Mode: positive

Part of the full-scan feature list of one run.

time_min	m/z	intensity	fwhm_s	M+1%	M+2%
3.97	640.278	4.7e1	3	-	-
3.97	186.960	3.2e1	12	-	-
3.98	111.988	1.3e1	8	-	-
3.99	435.971	1.3e1	5	-	-
4.01	355.074	5.5e1	4	-	-
4.01	227.172	2.0e1	4	-	-
4.01	632.638	1.8e1	2	-	-
4.01	112.019	1.4e1	8	-	-
4.02	644.297	3.1e1	2	-	-
4.03	660.808	3.1e1	4	101	-
4.03	443.137	2.0e1	4	-	-
4.04	416.238	2.9e1	2	-	-
4.04	158.002	1.7e1	7	-	-
4.05	587.143	6.1e1	5	33	-
4.05	665.087	5.5e1	3	-	-
4.05	664.081	4.9e1	4	-	-
4.05	619.089	4.9e1	3	-	-
4.05	592.610	4.1e1	3	-	-
4.05	1151.291	3.0e1	2	-	-
4.06	618.080	6.0e1	3	-	-
4.06	958.140	3.5e1	4	85	-
4.06	445.118	3.4e1	5	-	-
4.06	603.117	2.9e1	4	-	-
4.07	1520.289	2.9e1	3	-	-
4.07	564.433	2.5e1	5	-	-
4.07	566.524	2.3e1	7	-	-
4.07	529.142	1.9e1	3	-	-
4.08	259.207	4.2e1	3	-	-
4.08	958.161	4.1e1	4	-	-
4.08	701.110	2.8e1	4	-	-
4.08	478.571	2.6e1	3	-	-
4.08	1633.290	2.5e1	3	-	-
4.08	570.199	1.8e1	4	-	-
4.08	1859.379	1.3e1	3	-	-
4.08	293.071	3.9e1	3	-	-
4.09	612.181	4.6e1	4	-	-
4.09	422.071	2.0e1	4	-	-
4.09	435.016	1.6e1	4	-	-
4.10	596.182	5.8e1	3	-	-
4.11	610.277	2.5e1	3	-	-
